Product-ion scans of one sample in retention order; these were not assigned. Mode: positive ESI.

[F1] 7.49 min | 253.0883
over 40%: 195.0369
10 to 40%: 59.0639; 116.9688
up to 10%: 237.0844; 253.0903

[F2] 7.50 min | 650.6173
over 40%: 638.6093
10 to 40%: 283.2641; 311.2948
up to 10%: 217.0183; 574.5627; 636.6104; 650.6213

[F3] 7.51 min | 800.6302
over 40%: 184.0734; 773.6530
10 to 40%: 632.5684; 766.5770
up to 10%: 185.0763; 631.5670; 757.5170; 773.5750

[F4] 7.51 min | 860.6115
over 40%: 800.6694; 860.6155
10 to 40%: 184.0730; 773.6530; 800.5538; 802.6347
up to 10%: 185.0758; 632.5681; 677.5438; 757.5186; 773.5941; 800.5892; 801.5410

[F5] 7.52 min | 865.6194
over 40%: 184.0737; 800.6725; 860.6128
10 to 40%: 185.0772; 677.5480; 773.6542; 800.5773; 801.5421; 802.6331
up to 10%: 632.5674; 805.5283; 807.5742; 862.9165

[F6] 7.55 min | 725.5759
over 40%: 721.5073
10 to 40%: 665.4597

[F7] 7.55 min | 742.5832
over 40%: 721.5076
10 to 40%: 665.4592; 725.5349
up to 10%: 337.2735; 609.3964

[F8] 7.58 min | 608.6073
over 40%: 496.2689; 552.3319; 575.5035; 599.5142
10 to 40%: 313.2725; 337.2731; 439.2038; 440.2070; 495.2686; 551.3308; 593.5140
up to 10%: 263.2519; 327.0770; 328.0791; 383.1404; 384.1467; 564.5021; 574.5576

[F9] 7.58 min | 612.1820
over 40%: 496.2689; 552.3308; 576.5072; 608.3947
10 to 40%: 313.2741; 314.2767; 337.2749; 338.2769; 440.2060; 495.2652; 575.5026; 577.5092; 599.5167
up to 10%: 339.2830; 383.1396; 439.2008; 593.5120; 612.1808

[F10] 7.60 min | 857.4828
over 40%: 195.0358; 857.4828
10 to 40%: 313.2746; 704.5611
up to 10%: 392.2941; 563.5367

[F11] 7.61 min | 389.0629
over 40%: 195.0360
10 to 40%: 116.9687; 313.2745; 371.0543
up to 10%: 389.0658

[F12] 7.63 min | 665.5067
over 40%: 439.2054; 495.2680; 551.3313; 609.4001
10 to 40%: 383.1429; 496.2706; 497.2733; 552.3334; 553.3359; 607.3934; 608.3942; 663.4537
up to 10%: 327.0804; 440.2066; 441.2098

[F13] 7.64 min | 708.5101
over 40%: 497.2715; 665.4656; 708.5120
10 to 40%: 441.2118; 495.2664; 496.2672; 551.3297; 552.3314; 553.3347; 607.3922; 609.3973; 663.4538
up to 10%: 383.1425; 384.1445; 439.2022; 440.2093; 608.3945

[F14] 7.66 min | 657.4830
over 40%: 601.5152; 619.5303; 657.4841
up to 10%: 337.2722; 339.2880; 527.4832; 545.4923

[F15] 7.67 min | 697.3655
over 40%: 669.5441; 686.5718; 697.3628
10 to 40%: 339.2894; 387.2884; 651.5363; 686.4369
up to 10%: 215.1774; 295.2410; 313.2517; 323.3300; 582.5490; 657.4910

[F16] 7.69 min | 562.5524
over 40%: 264.2676; 562.5605
10 to 40%: 544.5511
up to 10%: 250.2512; 252.2677; 278.2845; 282.2752; 292.3023; 532.5581

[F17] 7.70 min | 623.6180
over 40%: 562.5564; 563.5052; 623.6167
10 to 40%: 264.2692; 299.2578; 313.2747; 325.2717; 339.2901; 580.5427; 598.5399
up to 10%: 59.0639; 311.2575; 327.2870; 544.5537; 581.5142

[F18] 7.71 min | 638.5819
over 40%: 603.5253; 638.5823
10 to 40%: 338.2774; 339.2852; 340.2933; 563.5057; 620.5977; 621.5346; 623.6205
up to 10%: 264.2686; 283.2634; 311.2954; 313.2735; 337.2736; 341.2957; 379.2858; 562.5574; 602.5237

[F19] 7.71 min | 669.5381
over 40%: 603.5255; 638.5595; 638.6073; 669.5467
10 to 40%: 338.2778; 339.2858; 340.2920; 341.2961; 620.6010; 621.5353
up to 10%: 264.2694; 283.2646; 311.2933; 337.2726; 341.2720; 379.2866; 561.4857; 623.6181

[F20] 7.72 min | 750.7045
over 40%: 721.5086
10 to 40%: 184.0727
up to 10%: 185.0762; 580.5374; 750.7103

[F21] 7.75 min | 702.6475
over 40%: 676.5499
10 to 40%: 379.2846; 381.2994; 599.5009; 616.1778; 659.5237
up to 10%: 217.0172; 377.2693; 571.4731

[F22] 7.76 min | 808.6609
over 40%: 184.0734; 787.6698
up to 10%: 264.2683; 628.6044; 667.5978; 749.5054; 769.6582

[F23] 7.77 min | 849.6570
over 40%: 808.5855
10 to 40%: 184.0729; 787.6644; 791.6384; 808.6670; 849.6688
up to 10%: 628.6031; 667.5934; 749.5071

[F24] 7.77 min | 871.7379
over 40%: 813.6855
10 to 40%: 184.0731; 808.5858; 871.7322
up to 10%: 791.6360; 849.6658

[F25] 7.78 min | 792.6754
over 40%: 184.0724; 651.5342
10 to 40%: 185.0768; 734.5686
up to 10%: 186.0762; 387.2855; 514.4128; 790.1196

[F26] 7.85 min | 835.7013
over 40%: 652.6000; 776.5936; 790.6333
up to 10%: 184.0733; 833.0258

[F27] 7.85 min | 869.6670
over 40%: 776.5917; 835.6675
10 to 40%: 652.5996
up to 10%: 631.6221; 793.6750; 811.6049

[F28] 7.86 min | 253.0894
over 40%: 195.0363
10 to 40%: 59.0637; 116.9684
up to 10%: 237.0838; 253.0901

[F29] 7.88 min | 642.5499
over 40%: 353.2691; 355.2842; 385.2738; 549.4892; 626.5369; 629.5267
10 to 40%: 381.3013; 521.4591; 591.4968; 642.5403
up to 10%: 312.2430; 327.2523; 356.2851; 386.2757; 409.3336; 609.5040; 625.5200; 629.5806

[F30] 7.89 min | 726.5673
over 40%: 726.5662
10 to 40%: 381.2984; 696.6500; 700.5472; 705.5095
up to 10%: 293.2284; 311.2365; 311.2948; 355.2837; 407.3203; 427.2845; 455.3159; 577.5209; 621.4863; 696.5607; 705.5646; 705.6248; 709.5389

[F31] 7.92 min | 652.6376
over 40%: 381.3010; 649.5161; 652.6317
10 to 40%: 353.2698; 547.4718; 575.5044; 577.5203; 631.4919; 634.6122
up to 10%: 59.0630; 237.2209; 264.2682; 313.2761; 339.2917; 355.2855; 379.2849; 616.6024; 635.5283

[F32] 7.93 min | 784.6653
over 40%: 184.0727; 667.5261; 702.5663
10 to 40%: 405.2999; 407.3176; 597.4869; 617.5143; 652.5500; 685.5433; 725.5074; 766.6533
up to 10%: 381.2991; 579.5305; 601.5136; 604.6064; 643.5920; 652.6293; 702.4885

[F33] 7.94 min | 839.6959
over 40%: 832.6635
10 to 40%: 184.0728; 784.5829
up to 10%: 649.5154; 656.5720; 773.5067; 780.5606

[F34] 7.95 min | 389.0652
over 40%: 195.0364
10 to 40%: 116.9682; 371.0559
up to 10%: 329.0089; 389.0658

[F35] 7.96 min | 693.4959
over 40%: 617.5130; 644.5329
10 to 40%: 321.2107; 387.2906; 633.4772
up to 10%: 59.0626; 295.1940; 339.2210; 377.2361; 627.5362

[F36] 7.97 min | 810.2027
over 40%: 616.1783; 796.6665; 810.2070
10 to 40%: 264.2684; 616.6044; 693.5227; 707.5231; 796.5852
up to 10%: 184.0732; 604.5976; 618.6193; 633.4763; 634.6146; 644.5313; 655.5608

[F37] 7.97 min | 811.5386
over 40%: 616.1795; 617.1825; 617.5142; 796.6644
10 to 40%: 184.0730; 217.0181; 616.5999; 793.6747
up to 10%: 557.1663; 631.6223; 634.6124; 693.5370; 707.5212; 750.5872; 752.5997; 796.5801; 809.6494; 811.5269

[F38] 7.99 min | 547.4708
over 40%: 217.0178
10 to 40%: 411.0506; 547.4745

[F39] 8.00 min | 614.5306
over 40%: 579.5269
10 to 40%: 264.2688; 313.2741; 314.2776; 315.2805; 339.2891; 340.2931; 341.2960; 576.5714; 602.5417; 602.5882
up to 10%: 578.5248; 597.5320

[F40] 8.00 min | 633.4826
over 40%: 579.5264
10 to 40%: 313.2761; 314.2774; 315.2791; 340.2953; 341.2976; 602.5880; 614.5595; 633.4841
up to 10%: 264.2667; 339.2891; 576.5718; 578.5207; 602.5366

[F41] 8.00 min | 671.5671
over 40%: 579.5266; 633.4875; 671.5610
10 to 40%: 314.2778; 315.2808; 339.2901; 340.2921; 341.2954; 602.5843; 614.5591
up to 10%: 313.2711; 389.3006; 571.1818; 576.5645; 578.5275; 597.5397; 614.1859; 633.1862

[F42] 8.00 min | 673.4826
over 40%: 579.5279; 671.5569; 673.4799
10 to 40%: 602.5938; 633.4875
up to 10%: 314.2787; 339.2865; 340.2893; 341.3027; 389.3036; 576.5533; 578.5161; 614.5614; 633.5364; 633.5796; 633.6378; 653.5472; 671.6123

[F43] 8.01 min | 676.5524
over 40%: 616.1769; 673.4840; 676.5503
10 to 40%: 355.2872; 579.5275; 614.5630; 633.4869; 671.5589
up to 10%: 315.2747; 339.2904; 557.1606; 576.5762; 602.5852; 673.5541; 673.6296

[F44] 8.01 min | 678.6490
over 40%: 616.1769
10 to 40%: 355.2887; 379.2839; 381.3022; 579.5251; 671.5603; 673.4846; 676.5504; 678.6490
up to 10%: 59.0634; 557.1599; 601.5180; 614.5585; 618.1842; 633.4750; 676.4774

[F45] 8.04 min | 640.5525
over 40%: 339.2904; 603.5349; 605.5408
10 to 40%: 337.2734; 340.2936; 341.2993
up to 10%: 265.2537; 313.2752; 338.2787; 342.3080; 343.3120; 604.5385; 623.5535; 638.5739

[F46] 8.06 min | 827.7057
over 40%: 827.6992
10 to 40%: 184.0733; 640.6003; 764.5930; 823.6665
up to 10%: 686.6160

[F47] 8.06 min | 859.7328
over 40%: 827.7000
10 to 40%: 184.0733; 801.6845
up to 10%: 686.6148; 823.6635

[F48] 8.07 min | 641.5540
over 40%: 341.3057; 565.5176; 606.5447
10 to 40%: 313.2753; 327.2887; 339.2802; 342.3054
up to 10%: 299.2594; 338.2767; 340.2868; 341.2733; 343.3129; 344.3125; 564.5052; 583.5323; 600.5061; 600.5601; 605.5419

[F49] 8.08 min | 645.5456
over 40%: 645.5416
10 to 40%: 287.2373; 341.3054
up to 10%: 189.1636; 203.1788; 259.2413; 269.2266; 313.2740; 327.2919; 340.2879; 342.3100; 343.3110; 361.2748; 565.5186; 606.5441; 627.5337; 641.5707; 643.5034

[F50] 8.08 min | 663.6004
over 40%: 341.3059; 342.3095; 645.5431; 646.5491
10 to 40%: 269.2262; 287.2379; 288.2404; 361.2741; 362.2765; 628.5383
up to 10%: 203.1800; 204.1820; 270.2300; 607.3932; 627.5312

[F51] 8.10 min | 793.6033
over 40%: 752.5827; 793.5925
10 to 40%: 407.3152; 652.5386; 667.5267; 728.5855
up to 10%: 184.0736; 361.2729; 431.3203; 453.3275; 479.3378; 577.5129; 611.5527; 623.5069; 647.5052; 711.5460; 735.5654; 758.6379

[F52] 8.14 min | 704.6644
over 40%: 683.5232
10 to 40%: 668.5980; 704.6639
up to 10%: 59.0631; 407.3141; 629.5508; 666.6364; 668.5338

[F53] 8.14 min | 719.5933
over 40%: 683.5198; 719.5859
10 to 40%: 59.0628; 668.5939; 704.5791; 704.6676
up to 10%: 184.0740; 319.1971; 379.2866; 407.3134; 599.5038; 629.5552; 659.4931; 666.6442; 668.5303; 668.6636; 687.5585

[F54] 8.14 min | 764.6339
over 40%: 683.5219; 719.5743
10 to 40%: 704.5807; 704.6667; 764.6363
up to 10%: 184.0719; 282.2761; 319.1937; 407.3128; 467.3743; 491.3741; 575.5082; 579.5413; 603.5363; 659.4920; 666.6400; 668.5443; 668.6014

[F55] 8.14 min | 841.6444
over 40%: 719.5824; 764.6242; 841.6481
10 to 40%: 184.0719; 467.3733; 491.3711; 623.5051; 683.5215; 704.6750; 764.5397
up to 10%: 282.2748; 575.5015; 579.5366; 603.5286; 668.5952; 704.5699; 719.5055; 783.5672

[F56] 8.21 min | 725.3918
over 40%: 648.6288
10 to 40%: 264.2706; 630.6180; 651.5383; 651.6508; 725.3940
up to 10%: 252.2709; 590.5785; 591.5270; 593.5774; 618.6195; 631.5289; 631.6006; 648.5695; 651.5676; 665.0035

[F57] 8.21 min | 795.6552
over 40%: 758.5766
10 to 40%: 184.0728
up to 10%: 339.2923; 367.3206; 617.5914; 648.6277; 725.5151

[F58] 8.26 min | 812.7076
over 40%: 745.6061; 794.6860
10 to 40%: 184.0732; 264.2685; 632.6290
up to 10%: 185.0760; 265.2725; 604.5371; 614.6218; 618.1830; 627.5345; 631.6216; 650.6412; 707.5941

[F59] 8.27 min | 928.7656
over 40%: 184.0737; 815.7023; 928.7582
10 to 40%: 613.4824; 769.5966; 893.7246
up to 10%: 599.5042; 630.3918; 734.5489; 797.6935; 875.7147

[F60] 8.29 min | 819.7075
over 40%: 819.7067
10 to 40%: 184.0732; 632.6326; 773.6509
up to 10%: 185.0765; 186.0777; 187.0799; 369.3009; 393.2959; 561.4913; 575.4984; 614.6225; 666.5638; 666.6431; 755.6379; 761.5906; 773.5280; 773.5853

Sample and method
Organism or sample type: Rattus norvegicus
Preparation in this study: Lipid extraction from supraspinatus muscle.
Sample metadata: material: supraspinatus muscle; health: rotator cuff tear; setting: right shoulder; time: 60 days after surgery
Dataset: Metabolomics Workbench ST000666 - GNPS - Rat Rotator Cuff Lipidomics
